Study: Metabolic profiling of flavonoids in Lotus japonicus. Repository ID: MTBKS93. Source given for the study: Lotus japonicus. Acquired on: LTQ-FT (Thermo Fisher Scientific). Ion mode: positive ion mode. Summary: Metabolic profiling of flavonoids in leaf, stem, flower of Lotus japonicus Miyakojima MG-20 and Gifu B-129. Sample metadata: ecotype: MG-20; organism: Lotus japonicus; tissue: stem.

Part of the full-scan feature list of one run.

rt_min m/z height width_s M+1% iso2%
16.52 308.000 1.5e4 17 - -
16.54 527.675 1.4e4 14 - -
16.54 523.178 1.1e4 6 33 -
16.54 235.180 1.0e4 6 - -
16.56 286.068 9.6e3 8 - -
16.57 638.246 3.2e4 12 - -
16.57 410.165 2.9e4 8 - -
16.57 539.182 1.4e4 14 - -
16.57 761.297 1.3e4 4 - -
16.57 506.203 1.2e4 14 56 -
16.57 549.137 1.0e4 11 - -
16.57 638.747 1.0e4 13 - -
16.57 325.113 1.0e4 7 - -
16.59 402.622 2.1e4 14 30 -
16.59 257.096 1.5e4 13 19 -
16.59 522.168 1.1e4 13 49 -
16.59 390.633 9.3e3 4 41 -
16.60 398.625 3.7e4 14 35 -
16.60 514.183 2.7e4 13 51 -
16.60 403.621 9.7e3 12 - -
16.60 235.180 9.1e3 4 - -
16.62 548.129 2.8e4 16 31 -
16.62 527.173 2.5e4 14 - -
16.62 512.245 1.8e4 10 - -
16.62 257.097 1.4e4 13 19 -
16.62 517.191 1.4e4 12 - -
16.62 766.281 1.2e4 12 - -
16.62 304.641 8.6e3 37 - -
16.63 526.677 2.1e4 13 - -
16.63 454.130 8.5e3 16 - -
16.65 537.183 1.5e4 6 - -
16.67 286.128 2.1e4 7 - -
16.67 249.206 1.1e4 7 - -
16.68 529.197 1.7e4 8 50 -
16.70 579.170 9.7e3 11 29 -
16.72 814.987 2.6e4 40 34 95
16.72 818.981 1.4e4 14 29 32
16.72 308.000 1.3e4 6 17 -
16.72 812.989 1.0e4 81 - -
16.73 253.116 1.3e4 7 - -
16.73 235.180 1.2e4 11 - -
16.75 483.242 3.4e4 6 18 -
16.79 271.188 1.2e4 22 - -
16.79 231.134 9.6e3 7 - -
16.84 249.206 1.2e4 27 21 -
17.03 308.000 1.5e4 23 - -
17.03 540.612 9.6e3 157 - -
17.06 309.997 1.3e4 20 - -
17.08 801.226 1.2e4 22 41 -
17.08 360.176 1.0e4 9 20 -
17.10 796.271 1.4e4 23 40 -
17.10 235.180 1.3e4 20 - -
17.17 309.997 1.4e4 20 - -
17.17 249.206 1.3e4 8 - -
17.21 376.038 1.9e4 12 - -
17.28 376.038 2.0e4 17 - -
17.28 581.212 1.9e4 13 26 8
17.30 378.035 2.0e4 73 - -
17.40 444.147 9.5e3 15 28 -
17.49 309.997 1.4e4 7 18 28
17.49 249.206 1.3e4 15 - -
17.49 308.000 1.3e4 14 - -
17.54 308.000 1.4e4 6 - -
17.62 235.180 1.7e4 30 15 -
17.62 309.997 1.4e4 5 - -
17.62 249.206 1.3e4 17 - -
17.63 271.188 1.5e4 39 - -
17.71 309.997 1.2e4 9 - -
17.77 378.035 1.9e4 17 - -
17.86 309.997 1.2e4 5 - -
17.88 308.000 1.4e4 27 - -
17.90 611.139 1.1e4 13 36 -
17.93 309.997 1.3e4 4 - -
17.99 284.110 3.5e4 6 11 -
17.99 249.206 1.3e4 13 - -
18.02 411.662 1.9e4 9 50 -
18.02 550.209 1.8e4 7 67 -
18.02 540.276 1.0e4 7 - -
18.02 576.161 9.7e3 9 32 -
18.02 545.221 9.2e3 8 - -
18.04 279.155 3.5e4 10 13 -
18.04 444.147 2.2e4 11 22 -
18.04 439.192 2.0e4 12 16 -
18.04 419.649 1.4e4 7 34 -
18.04 554.206 9.9e3 6 53 -
18.04 1118.720 9.5e3 100 - -
18.04 567.214 9.2e3 7 22 -
18.05 378.035 2.2e4 27 - -
18.07 235.180 1.4e4 10 - -
18.10 376.038 2.1e4 45 - -
18.10 308.000 1.6e4 12 - -
18.12 309.997 1.4e4 15 19 -
18.12 249.206 1.3e4 16 - -
18.22 282.094 1.5e4 4 - -
18.22 277.139 1.2e4 4 - -
18.22 235.180 1.1e4 4 - -
18.26 538.192 3.6e4 8 37 -
18.26 289.092 1.8e4 7 - -
18.26 408.639 1.1e4 12 53 -
18.26 543.216 9.4e3 9 - -
